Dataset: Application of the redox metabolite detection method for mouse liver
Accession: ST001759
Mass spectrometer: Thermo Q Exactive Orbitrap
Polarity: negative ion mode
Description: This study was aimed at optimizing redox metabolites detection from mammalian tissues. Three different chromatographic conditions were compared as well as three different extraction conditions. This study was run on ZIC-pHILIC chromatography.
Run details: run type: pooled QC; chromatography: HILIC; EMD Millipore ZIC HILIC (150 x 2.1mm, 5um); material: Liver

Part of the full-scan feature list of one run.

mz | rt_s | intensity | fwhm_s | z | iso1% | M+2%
255.246 | 112 | 2.2e4 | 10 | - | - | -
792.544 | 112 | 1.6e5 | 19 | 1 | 50 | -
223.028 | 112 | 1.4e5 | 31 | - | - | -
864.545 | 112 | 9.0e4 | 12 | 1 | 48 | -
794.559 | 112 | 7.1e4 | 33 | - | - | -
305.249 | 112 | 6.0e4 | 9 | 1 | 21 | -
721.483 | 112 | 4.5e4 | 13 | 1 | 61 | -
672.471 | 112 | 4.1e4 | 17 | - | - | -
757.562 | 112 | 4.1e4 | 13 | - | - | -
93.619 | 112 | 3.3e4 | 18 | - | - | -
536.504 | 112 | 3.0e4 | 7 | - | - | -
377.198 | 112 | 2.7e4 | 12 | - | - | -
849.607 | 112 | 2.6e4 | 9 | - | - | -
149.061 | 112 | 2.1e4 | 9 | - | - | -
336.327 | 112 | 2.1e4 | 9 | - | - | -
183.968 | 112 | 1.9e4 | 6 | - | - | -
429.374 | 112 | 1.8e4 | 9 | - | - | -
284.268 | 113 | 1.7e5 | 21 | - | - | -
328.237 | 113 | 6.2e4 | 11 | 1 | 19 | -
698.490 | 113 | 4.9e4 | 22 | - | - | -
307.264 | 113 | 4.3e4 | 15 | - | - | -
283.256 | 113 | 4.1e4 | 19 | - | - | -
297.244 | 113 | 3.7e4 | 31 | - | - | -
255.219 | 113 | 2.6e4 | 7 | - | - | -
301.217 | 113 | 9.2e4 | 9 | - | - | -
736.495 | 113 | 8.3e4 | 16 | - | - | -
90.954 | 113 | 7.7e4 | 24 | - | - | -
257.240 | 113 | 6.5e4 | 14 | - | - | -
741.529 | 113 | 5.3e4 | 18 | - | - | -
114.936 | 113 | 5.1e4 | 31 | - | - | -
791.546 | 113 | 5.0e4 | 16 | - | - | -
742.542 | 113 | 5.0e4 | 13 | 1 | 52 | -
347.035 | 113 | 4.7e4 | 6 | - | - | -
896.602 | 113 | 4.0e4 | 18 | - | - | -
91.065 | 113 | 3.4e4 | 22 | - | - | -
719.469 | 113 | 3.3e4 | 16 | - | - | -
716.523 | 113 | 3.0e4 | 7 | - | - | -
91.064 | 113 | 3.0e4 | 21 | - | - | -
280.952 | 113 | 2.8e4 | 7 | - | - | -
207.012 | 113 | 2.8e4 | 9 | - | - | -
393.192 | 113 | 2.7e4 | 9 | - | - | -
91.178 | 113 | 2.4e4 | 33 | - | - | -
267.144 | 113 | 2.4e4 | 10 | - | - | -
419.257 | 113 | 2.2e4 | 9 | - | - | -
509.289 | 113 | 2.2e4 | 10 | - | - | -
373.046 | 113 | 2.2e4 | 13 | - | - | -
669.451 | 113 | 2.1e4 | 9 | - | - | -
191.108 | 113 | 2.1e4 | 12 | - | - | -
447.135 | 113 | 1.9e4 | 9 | - | - | -
299.259 | 113 | 1.9e4 | 7 | - | - | -
295.228 | 113 | 1.8e4 | 10 | - | - | -
277.217 | 115 | 8.5e4 | 11 | - | - | -
318.998 | 115 | 1.6e5 | 7 | 1 | 18 | 15
242.013 | 115 | 1.5e5 | 9 | 1 | 11 | -
306.985 | 115 | 1.1e5 | 9 | - | - | -
671.468 | 115 | 9.6e4 | 19 | - | - | -
313.079 | 115 | 7.6e4 | 13 | - | - | -
848.602 | 115 | 7.5e4 | 33 | - | - | -
756.559 | 115 | 6.9e4 | 18 | - | - | -
90.952 | 115 | 6.4e4 | 24 | - | - | -
394.966 | 115 | 6.0e4 | 3 | - | - | -
804.556 | 115 | 5.2e4 | 12 | - | - | -
437.241 | 115 | 4.0e4 | 11 | - | - | -
291.003 | 115 | 3.4e4 | 7 | - | - | -
115.004 | 115 | 2.9e4 | 48 | - | - | -
454.969 | 115 | 2.8e4 | 9 | - | - | -
832.575 | 115 | 2.8e4 | 13 | - | - | -
696.473 | 115 | 2.8e4 | 15 | - | - | -
253.181 | 115 | 2.7e4 | 6 | - | - | -
224.028 | 115 | 2.4e4 | 9 | - | - | -
285.222 | 115 | 2.3e4 | 12 | - | - | -
332.006 | 115 | 2.2e4 | 7 | - | - | -
363.182 | 115 | 2.1e4 | 6 | - | - | -
321.174 | 115 | 1.8e4 | 9 | - | - | -
236.105 | 116 | 2.3e4 | 12 | - | - | -
390.240 | 116 | 1.9e4 | 9 | - | - | -
373.260 | 116 | 1.0e5 | 9 | - | - | -
822.581 | 116 | 9.7e4 | 30 | - | - | -
697.485 | 116 | 8.4e4 | 22 | - | - | -
227.997 | 116 | 8.0e4 | 7 | - | - | -
377.070 | 116 | 7.1e4 | 9 | 1 | 21 | -
673.485 | 116 | 4.5e4 | 19 | 1 | 45 | -
255.247 | 116 | 3.0e4 | 6 | - | - | -
275.008 | 116 | 2.9e4 | 7 | - | - | -
130.993 | 116 | 2.7e4 | 21 | - | - | -
248.080 | 116 | 2.6e4 | 9 | - | - | -
251.202 | 116 | 2.3e4 | 13 | - | - | -
289.980 | 116 | 2.3e4 | 6 | - | - | -
221.155 | 116 | 2.2e4 | 22 | - | - | -
236.125 | 116 | 2.0e4 | 12 | - | - | -
391.024 | 116 | 1.9e4 | 3 | - | - | -
265.157 | 117 | 9.4e4 | 7 | 1 | 17 | -
236.096 | 118 | 3.0e4 | 11 | - | - | -
240.059 | 118 | 2.6e4 | 4 | - | - | -
359.244 | 118 | 2.4e4 | 6 | - | - | -
116.072 | 118 | 2.4e4 | 7 | - | - | -
127.040 | 118 | 2.2e4 | 18 | - | - | -
385.224 | 119 | 8.9e4 | 10 | - | - | -
524.299 | 119 | 2.8e4 | 15 | - | - | -
619.291 | 119 | 1.6e5 | 12 | 1 | 32 | 17
763.566 | 119 | 8.2e4 | 21 | 1 | 54 | -
201.113 | 119 | 2.5e4 | 12 | - | - | -
616.473 | 119 | 2.5e4 | 7 | - | - | -
157.051 | 119 | 2.3e4 | 9 | - | - | -
139.077 | 119 | 2.2e4 | 7 | - | - | -
404.761 | 119 | 1.9e4 | 6 | - | - | -
314.951 | 119 | 1.8e4 | 9 | - | - | -
544.267 | 119 | 1.8e4 | 12 | - | - | -
547.963 | 121 | 3.7e4 | 9 | - | - | -
211.134 | 121 | 3.0e4 | 45 | - | - | -
153.092 | 121 | 2.9e4 | 19 | - | - | -
386.227 | 121 | 2.7e4 | 7 | - | - | -
240.161 | 121 | 2.6e4 | 9 | - | - | -
133.066 | 121 | 2.5e4 | 16 | - | - | -
371.244 | 121 | 2.4e4 | 12 | - | - | -
849.607 | 121 | 2.3e4 | 19 | - | - | -
568.269 | 121 | 1.9e4 | 12 | - | - | -
269.176 | 121 | 1.9e4 | 11 | - | - | -
500.278 | 122 | 1.1e5 | 13 | 1 | 28 | -
371.208 | 122 | 9.9e4 | 7 | 1 | 15 | -
524.278 | 122 | 8.6e4 | 15 | 1 | 34 | -
258.008 | 122 | 7.9e4 | 7 | - | - | -
600.324 | 122 | 7.4e4 | 13 | - | - | -
496.273 | 122 | 5.2e4 | 11 | 1 | 38 | -
269.139 | 122 | 4.1e4 | 9 | - | - | -
221.182 | 122 | 2.6e4 | 12 | - | - | -
253.145 | 122 | 2.6e4 | 15 | - | - | -
123.009 | 122 | 2.6e4 | 19 | - | - | -
227.129 | 122 | 2.4e4 | 15 | - | - | -
299.027 | 122 | 2.4e4 | 15 | - | - | -
236.079 | 122 | 2.0e4 | 16 | - | - | -
375.275 | 122 | 1.9e4 | 10 | - | - | -
247.170 | 122 | 1.8e4 | 7 | - | - | -
586.364 | 123 | 4.6e4 | 14 | 1 | 29 | -
571.290 | 124 | 5.1e4 | 12 | 1 | 36 | -
476.279 | 124 | 4.7e4 | 10 | - | - | -
605.330 | 124 | 4.1e4 | 12 | - | - | -
125.024 | 124 | 3.3e4 | 7 | - | - | -
223.134 | 124 | 2.8e4 | 9 | - | - | -
191.108 | 124 | 2.5e4 | 6 | - | - | -
873.609 | 124 | 2.5e4 | 7 | - | - | -
606.342 | 124 | 2.4e4 | 13 | 1 | 61 | -
180.989 | 124 | 2.4e4 | 7 | - | - | -
597.305 | 124 | 2.1e4 | 7 | - | - | -
141.019 | 124 | 2.1e4 | 6 | - | - | -
612.391 | 124 | 2.0e4 | 14 | - | - | -
522.356 | 124 | 1.8e4 | 12 | - | - | -
179.056 | 124 | 1.8e4 | 9 | - | - | -
478.294 | 125 | 1.8e5 | 15 | 1 | 26 | -
437.268 | 125 | 1.4e5 | 15 | 1 | 20 | -
433.237 | 125 | 6.2e4 | 12 | 1 | 27 | -
628.328 | 125 | 5.8e4 | 15 | 1 | 46 | -
795.563 | 125 | 3.1e4 | 21 | - | - | -
123.056 | 125 | 3.1e4 | 87 | - | - | -
226.145 | 125 | 2.9e4 | 6 | - | - | -
100.040 | 125 | 2.9e4 | 40 | - | - | -
197.118 | 125 | 2.4e4 | 15 | - | - | -
459.251 | 125 | 2.3e4 | 15 | - | - | -
468.250 | 125 | 2.2e4 | 13 | - | - | -
501.322 | 127 | 4.8e4 | 11 | 1 | 23 | -
93.019 | 127 | 4.2e4 | 9 | - | - | -
163.113 | 127 | 4.2e4 | 93 | - | - | -
316.042 | 127 | 3.5e4 | 7 | - | - | -
570.343 | 127 | 3.1e4 | 11 | - | - | -
463.283 | 127 | 2.8e4 | 15 | - | - | -
183.139 | 127 | 2.3e4 | 13 | - | - | -
96.009 | 127 | 2.3e4 | 10 | - | - | -
125.097 | 127 | 2.1e4 | 27 | - | - | -
197.155 | 127 | 2.1e4 | 10 | - | - | -
145.087 | 127 | 1.9e4 | 18 | - | - | -
604.326 | 128 | 1.2e5 | 13 | - | - | -
435.252 | 128 | 1.1e5 | 14 | 1 | 28 | -
583.346 | 128 | 8.2e4 | 12 | - | - | -
494.326 | 128 | 5.3e4 | 12 | 1 | 25 | -
243.992 | 128 | 3.2e4 | 7 | - | - | -
167.038 | 128 | 3.1e4 | 49 | - | - | -
251.165 | 128 | 2.9e4 | 4 | - | - | -
450.263 | 128 | 2.5e4 | 10 | - | - | -
471.312 | 128 | 2.5e4 | 12 | 1 | 42 | -
864.545 | 128 | 2.4e4 | 6 | - | - | -
116.935 | 128 | 2.4e4 | 10 | - | - | -
97.030 | 128 | 2.3e4 | 16 | - | - | -
294.135 | 128 | 2.3e4 | 57 | - | - | -
136.974 | 128 | 1.9e4 | 10 | - | - | -
464.279 | 128 | 1.9e4 | 10 | - | - | -
295.264 | 128 | 1.9e4 | 4 | - | - | -
163.077 | 128 | 1.8e4 | 10 | - | - | -
412.118 | 130 | 7.1e4 | 7 | 1 | 19 | 38
149.995 | 130 | 3.9e4 | 37 | - | - | -
93.019 | 130 | 3.4e4 | 6 | - | - | -
457.235 | 130 | 2.7e4 | 13 | - | - | -
297.172 | 130 | 2.7e4 | 10 | - | - | -
77.970 | 130 | 2.3e4 | 15 | - | - | -
431.218 | 131 | 3.7e4 | 10 | - | - | -
200.129 | 131 | 5.0e4 | 10 | - | - | -
487.307 | 131 | 4.2e4 | 17 | - | - | -
183.103 | 131 | 3.4e4 | 31 | - | - | -
107.036 | 131 | 2.8e4 | 7 | - | - | -
173.082 | 131 | 2.6e4 | 12 | - | - | -
275.169 | 131 | 2.0e4 | 4 | - | - | -
